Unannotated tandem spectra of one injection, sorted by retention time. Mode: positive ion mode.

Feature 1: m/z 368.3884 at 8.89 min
368.3922/999 284.2938/67 349.3242/59 281.0547/52 351.2310/45
366.3775/45 332.3481/42 89.0601/39 172.1715/36 123.1163/35
200.1987/35 228.2346/31 326.3336/30 242.1706/29

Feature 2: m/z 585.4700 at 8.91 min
585.4694/999 423.3598/184 583.4218/145 117.0936/84 175.1281/68
558.0331/57 425.3599/47 151.0895/45 152.0914/43 197.1510/42
331.2780/35 424.3575/34 469.3870/34 300.1491/33 257.1888/32
293.2127/32 567.4994/32 229.9160/31 333.2000/31 464.8687/31
564.5263/31 318.3104/30 223.9332/29 146.1112/28 173.0755/27
267.1757/27 462.2787/27 119.0829/26 133.0912/26 85.0487/25
253.0158/25 269.9296/25 84.0444/24 98.9848/24 246.0088/24
257.2135/24

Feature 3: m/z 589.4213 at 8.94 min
589.4232/999 586.4746/680 173.0783/260 421.2334/197 587.4731/154
253.0425/119 585.4734/102 310.3111/92 587.4161/70 158.1193/62
101.0648/55 395.3166/55 175.1338/54 204.1624/54 115.1036/49
587.0408/49 186.1254/46 155.0711/42 87.0368/41 96.0898/41
150.0961/41 570.4181/40 586.0428/40 115.0735/39 138.1409/39
211.2072/39 286.7128/39 416.2915/39 559.0167/39 215.1519/37
587.5416/37 83.0868/36 587.1310/35 441.2843/32 117.0901/31
184.9319/31

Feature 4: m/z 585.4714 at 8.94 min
585.4708/999 173.0792/56 583.4122/56 117.0961/44 99.0800/35
253.0442/33 421.2265/27 583.5950/27 175.1326/25 307.2451/23
111.1229/23 347.3755/23 403.3759/23 244.1513/22 582.4536/21
233.1665/21 579.6834/20 101.0629/20 264.3150/20 273.1896/20
289.1248/20 526.7439/20 299.1438/19 409.3875/19 543.3768/19
246.1870/18 286.2058/18 318.2769/18 553.4529/18 152.0801/17
221.1403/17 583.8895/17 219.1645/16 245.9379/16 268.1775/16
148.0839/16

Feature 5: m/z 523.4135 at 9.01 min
98.9839/999 521.3758/913 187.0397/684 523.4178/592 355.2277/318
520.5797/251 521.5977/207 461.3539/191 87.0537/156 109.0249/143
111.1133/137 188.1067/124 469.5482/124 137.1361/111 331.3116/111
97.0981/108 183.2171/108 503.4308/105 270.3141/102 435.3565/102
159.1207/99 99.9919/92 355.1763/92 521.6310/92 213.1466/89
229.0971/89 271.3173/89 417.4354/86 184.2149/83 283.2715/83
470.2081/83 502.3996/83 191.1832/80 263.2851/80 268.1154/80
291.8288/76

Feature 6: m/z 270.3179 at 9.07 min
270.3157/999 253.1167/39 85.1019/38 113.1272/37 125.1322/25
230.1408/24

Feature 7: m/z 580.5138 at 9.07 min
563.4938/999 580.5126/884 117.0908/437 267.1766/326 177.1111/306
283.1784/262 324.2891/236 564.4927/236 401.4171/217 175.1325/211
89.0600/201 282.2827/191 148.0915/185 577.3772/163 280.2651/147
197.2331/134 313.1966/131 252.0553/128 518.9147/118 207.0577/112
283.2595/112 518.3805/112 519.4108/112 221.1395/102 297.2879/102
162.0986/99 443.3446/99 244.1699/96 567.2012/96 304.3098/89
331.0697/89 379.2316/89 413.0887/89 578.4941/89 118.0924/86
253.0401/86

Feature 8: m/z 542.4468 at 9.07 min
117.0910/999 85.1002/982 347.3651/799 540.5379/732 291.2357/683
198.2343/616 311.3317/533 87.0426/516 539.4233/516 99.0805/500
169.1899/483 111.1149/466 318.3304/466 266.2870/449 109.0751/433
407.2422/416 539.7677/416 166.1669/400 127.1472/383 141.1682/383
178.1659/383 253.2928/383 298.2664/383 369.3809/383 539.9645/383
132.1039/366 210.0160/366 233.1758/366 267.2352/366 311.0558/366
539.3761/366 88.0473/350 107.0862/350 395.3730/350 119.0846/333
207.1492/333

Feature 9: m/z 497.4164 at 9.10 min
98.9846/999 494.5665/687 497.4153/400 495.5719/359 435.3604/155
267.1736/117 457.3429/113 436.3624/71 268.1745/44 495.4033/33
87.0440/32 116.9952/24 495.2463/22

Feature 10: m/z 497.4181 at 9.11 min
497.4191/999 98.9841/653 494.5656/513 495.5705/376 267.1733/161
435.3575/100 457.3430/88 436.3607/50 495.3953/34 458.3508/27
453.3366/23 116.9965/21 135.1192/17 454.3296/17 438.3710/14
495.5191/13

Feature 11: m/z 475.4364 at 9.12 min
98.9842/999 267.1722/140 435.3566/128 116.9952/69 431.3522/40
436.3717/39 89.0590/31 195.1219/24

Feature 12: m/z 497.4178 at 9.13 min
497.4170/999 98.9842/393 494.5667/329 495.5667/129 435.3589/96
267.1714/67 457.3446/40 436.3632/25 495.4103/16 458.3432/11
116.9927/10 270.3172/8

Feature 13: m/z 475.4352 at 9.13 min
98.9842/999 435.3566/125 267.1743/115 475.4315/38 116.9924/38
436.3622/37 167.0698/27 195.1223/25 431.3536/23

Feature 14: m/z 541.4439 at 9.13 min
541.4436/999 117.0935/199 175.1329/134 109.0752/91 256.2660/80
539.4217/69 282.2784/58 101.0955/57 347.3607/55 270.2882/49
253.2908/44 233.1778/42 524.5071/41 85.1035/40 210.0168/39
118.0981/38 169.1986/37 173.1430/37 311.3262/37 337.2473/35
113.1282/34 283.2917/34 135.0775/33 155.1808/33 119.0968/32
112.1104/29 142.1612/29 229.1241/29 262.2122/29 333.1609/29
535.2755/29 234.1823/27 301.0677/27 99.0845/26 141.1452/26
299.2722/26

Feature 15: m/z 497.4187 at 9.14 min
497.4185/999 98.9842/586 494.5640/426 495.5690/230 267.1725/102
435.3627/93 457.3411/70 436.3618/41 495.3954/36 116.9914/28
268.1747/24 85.1024/15 87.0441/14 458.3432/13

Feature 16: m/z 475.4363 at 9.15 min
98.9842/999 435.3606/229 267.1727/163 431.3484/55 436.3592/48
116.9945/38 195.1228/29 268.1791/27 475.4366/24 151.0935/22
167.0694/20

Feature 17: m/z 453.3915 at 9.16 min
453.3914/999 187.0361/126 98.9842/73 267.1744/28 188.0327/21
437.3514/15 84.0112/12 187.0094/12 201.7663/11 303.0562/11
451.1773/10 121.0881/10 353.2837/10 251.8776/9 334.1651/9
116.9945/9 189.0868/8 282.1548/8 255.1402/8 412.3627/8
75.0979/7 450.4065/7

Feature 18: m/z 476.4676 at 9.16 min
98.9840/999 267.1728/165 435.3601/159 431.3519/68 436.3613/62
116.9944/57 268.1813/32 432.3648/31

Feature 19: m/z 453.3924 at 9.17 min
453.3910/999 98.9840/175 187.0377/149 267.1709/54 435.3594/27
436.3708/22 116.9970/14 438.3437/14 276.1140/13 188.0406/12
284.8139/11 193.1619/10 438.9575/10 145.0512/9 169.2055/9
266.2585/9 342.8734/9 353.2258/9 200.2507/8 369.2559/8
205.0474/8 314.1672/8 418.8603/7 184.0658/7 266.9371/7
113.1301/7 124.1214/7 267.2054/7 283.1768/7 364.1508/7
451.3802/7 289.1575/6 395.2943/6 349.1796/5 450.4994/5

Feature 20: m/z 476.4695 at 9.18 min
98.9845/999 435.3583/190 267.1715/139 116.9968/95 431.3500/53
436.3615/31 151.0753/22

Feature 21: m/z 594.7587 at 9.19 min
310.3136/999 117.0891/340 215.1433/284 293.2250/252 186.1272/224
233.1759/217 591.4041/202 115.0742/170 328.3394/164 331.2431/123
468.0346/117 176.7885/113 369.3593/110 175.1192/107 146.1155/104
166.1054/104 175.1408/101 231.1670/101 253.9428/98 311.3218/95
313.1328/91 313.1947/91 355.2575/91 181.9092/85 196.8273/85
216.1528/85 255.1543/85 340.3496/82 341.2431/82 373.2181/82
346.1216/79 385.2250/79 592.4445/76 267.1489/72 436.3620/72
504.3232/72

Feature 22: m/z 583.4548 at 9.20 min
583.4537/999 581.4178/68 175.1305/65 581.9187/51 98.9831/48
267.1725/46 117.0914/33 148.0844/32 401.4208/30 435.3525/29
521.4581/26 468.3443/25 325.3090/24 537.5438/24 580.2496/24
580.5580/24 581.2907/24 204.1553/22 479.3087/22 369.3610/21
384.8690/21 192.1816/19 282.2857/19 305.1698/19 123.1179/18
220.8941/18 411.9928/18 281.3084/17 575.4319/17 528.5443/17
427.2672/16 429.2674/16 581.7537/15 563.4719/15 200.1301/14
327.3139/14

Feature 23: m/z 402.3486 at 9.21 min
402.3538/999 137.0586/282 177.0953/203 178.0960/188 138.0678/135
136.0539/114 107.0699/97 150.0629/97 163.0785/97 303.0993/97
191.1046/92 97.1037/89 400.3156/89 85.1022/74 257.1413/71
358.2269/69 206.2002/66 108.0572/64 139.0703/64 185.1316/64
399.2650/58 89.0580/56 400.2197/51 247.2383/48 364.2492/43
149.0969/41 279.1911/41

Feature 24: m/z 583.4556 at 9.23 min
583.4538/999 581.4125/61 581.9198/30 175.1326/21 581.4693/19
117.0920/19 98.9844/19 163.1505/16 435.3551/14 283.2933/12
305.8303/12 97.0988/11 198.9111/11 333.3024/11 508.7848/11
581.5452/11 182.9718/10 251.1840/10 133.0883/10 580.5427/10
95.0835/9 152.1145/9 563.0012/9 100.9905/9 87.0441/8
115.0728/8 406.4269/8 108.0870/8 243.1246/8 453.4804/8
151.0859/8 402.4324/8 429.0331/8 435.2311/8 166.1296/8
564.4625/8

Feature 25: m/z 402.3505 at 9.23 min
402.3493/999 177.0904/356 137.0598/329 136.0540/136 138.0663/129
150.0688/66 191.1059/60 163.0749/54 95.0844/50 296.1847/38
347.3077/38 164.0773/37 158.0751/35 342.1938/35 155.1832/31
313.1849/31 345.1127/31 132.1027/30 175.9753/30 109.0661/29
119.0525/29 340.3568/29 121.0654/28 220.1415/28 206.0852/27
247.1843/27 372.3154/27 161.1291/26 399.3030/26 111.0517/24
205.1212/23 149.0970/22 193.8009/21 344.3485/21 356.2310/20

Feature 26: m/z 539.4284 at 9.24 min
539.4299/999 117.0908/156 282.2800/114 537.5309/46 536.6132/45
98.9836/37 299.3091/37 102.0731/34 536.5787/27 175.1421/27
199.9180/24 300.2841/21 256.2672/20 537.6099/19 281.2996/19
405.4142/19 537.4106/17 203.1004/17 233.1729/17 222.9971/16
350.3038/16 435.3459/16 89.0612/16 141.1271/15 143.1061/15
377.3416/14 101.0724/14 113.1328/14 254.1478/14 512.9481/14
157.1248/14 253.2919/14 283.2852/14 143.1528/13 407.2670/13
102.0908/12

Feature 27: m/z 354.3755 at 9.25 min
354.3738/999 145.1001/73 342.9861/66 103.0764/62 161.1330/53
116.1020/51 97.1019/50 115.0725/50 93.0704/48 186.1784/48
100.0729/40 254.2800/40 284.2982/40 125.9643/39 175.0976/37
213.1611/31 153.1199/29

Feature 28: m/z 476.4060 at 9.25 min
98.9837/999 431.3515/145 267.1719/145 435.3645/127 116.9938/56
167.0716/48 432.3518/31 268.1754/27 217.1179/21 151.0799/21

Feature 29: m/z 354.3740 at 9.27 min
354.3745/999 87.0442/49 352.3627/36 307.3531/34 145.1396/32
271.1445/31 81.0704/30 128.0969/30 121.1046/28 172.0997/26
338.3360/24 135.1213/22 335.2900/19

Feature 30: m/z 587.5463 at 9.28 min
587.5463/999 117.0904/100 99.0806/93 233.1748/90 586.0357/74
101.0958/67 558.0172/56 433.1636/52 115.0798/46 435.3635/44
485.3506/43 175.1371/40 299.1271/40 159.0621/39 195.1518/36
585.3678/35 110.1071/34 308.2917/34 507.4562/34 585.4784/34
390.2624/32 584.4479/32 541.4047/31 585.9170/29 116.8599/27
267.1617/27 457.3209/27 119.0716/26 141.0927/26 204.1495/26
288.2132/26 309.9509/26 585.4368/26 135.0930/25 154.0511/25
395.3658/25

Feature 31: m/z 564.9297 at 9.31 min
282.2802/999 310.3123/841 311.3151/216 564.9286/179 327.3371/160
299.3052/132 281.2982/107 309.3266/107 283.2828/106 312.3175/24
328.3399/24

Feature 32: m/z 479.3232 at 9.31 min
98.9840/999 479.3221/180 435.3614/140 267.1749/129 167.0709/76
431.3471/40 116.9947/40 432.3528/36 436.3638/25 285.1692/20

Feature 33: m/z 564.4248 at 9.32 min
282.2802/999 310.3117/929 564.4281/473 327.3360/224 309.3259/201
299.3049/190 311.3160/171 283.2848/147 561.3224/115 281.2942/97
328.3423/67 562.3278/46 284.2879/40 562.4035/32 117.0916/26
133.1103/22 561.4369/22 129.0657/21

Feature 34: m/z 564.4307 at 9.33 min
282.2784/999 310.3111/983 564.4301/842 299.3087/252 281.2979/220
309.3295/205 311.3162/171 327.3380/164 561.3262/108 283.2836/99
561.3680/66 562.4094/53 284.2787/51 562.3314/49 561.4052/41
267.1749/38 300.3064/38 124.0870/37 547.5538/37 126.0664/30
496.8569/29 132.1064/28 155.1480/28 328.3565/27 155.1768/26
211.2637/24 329.3450/24 435.3448/24 299.2368/23 554.4442/23
125.0733/22 203.1351/22 392.0704/22 528.9846/22 81.0698/21

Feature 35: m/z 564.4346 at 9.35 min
282.2788/999 310.3112/894 564.4327/857 311.3142/255 327.3348/198
299.3087/182 309.3257/137 561.3268/134 281.2965/126 561.3863/108
328.3386/80 283.2791/76 561.4218/75 126.0654/67 98.9843/58
132.1004/58 562.3333/44 521.0601/44 165.9901/37 278.2852/34
515.3312/31 562.4174/31 134.0938/30 282.2362/29 130.0970/28
562.4948/26 300.3170/25 482.5246/25 553.4321/25 562.5981/25
208.1733/25 310.2382/23 312.3195/23 557.9963/21 291.7523/21

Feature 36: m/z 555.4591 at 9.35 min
555.4589/999 124.0865/639 538.5282/102 369.3660/88 99.1182/85
125.0795/76 253.2893/76 435.3790/68 87.0458/61 98.9873/59
261.1922/59 86.1039/57 125.1339/57 371.2434/57 429.2741/56
268.2740/54 270.2799/53 449.2921/52 255.3007/50 85.0998/48
525.4111/45 290.2225/44 371.3842/44 237.1467/43 511.4078/43
118.0848/41 374.2755/41 251.2644/40 553.4466/40 95.0861/39
123.1123/39 311.3373/39 280.2604/36 553.8577/36 312.3440/35
553.0814/35

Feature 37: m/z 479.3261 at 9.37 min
98.9843/999 267.1718/205 479.3213/192 435.3600/129 116.9956/88
436.3635/47 100.9863/37 311.1310/32 431.3555/31 124.9348/21

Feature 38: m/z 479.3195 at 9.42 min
98.9840/999 479.3250/495 267.1714/145 435.3613/127 436.3632/81
431.3502/48 268.1720/44 151.0754/32 100.9883/28 433.3665/23
210.1268/21

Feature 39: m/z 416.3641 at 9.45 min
151.0743/999 416.3667/767 152.0840/168 123.0789/121 191.1139/106
177.0905/103 150.0677/100 119.0890/87 178.0933/72 80.9466/53
105.9599/53 122.0738/53 123.0498/53 160.0852/50 164.0768/45
192.0994/45 135.0814/44 225.1310/44 245.1234/44 414.4299/44
170.0941/40 207.1402/40 153.1627/39 136.0912/37 176.0871/37
187.1095/32 193.1223/32 397.4355/32 127.1433/31 397.3481/31
165.0877/29 373.3121/29 109.1004/27 413.3562/27

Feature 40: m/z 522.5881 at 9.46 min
479.3205/999 480.3248/753 520.5853/617 275.7982/555 124.9447/407
261.8036/370 84.0430/358 242.2473/345 87.0995/321 221.1330/308
464.5279/308 87.0564/296 335.2339/296 161.1391/284 249.1903/284
481.3362/284 300.2793/271 362.3235/271 519.3637/271 256.2634/259
169.0838/247 184.8928/247 503.4640/234 262.2585/210

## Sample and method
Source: Homo sapiens
Mass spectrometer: maXis impact HD
Extract: 90% ethanol-water
Material: stool (fecal swab)
Method: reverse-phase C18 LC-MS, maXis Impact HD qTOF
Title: American Gut Phase 1 - Metabolomics
MassIVE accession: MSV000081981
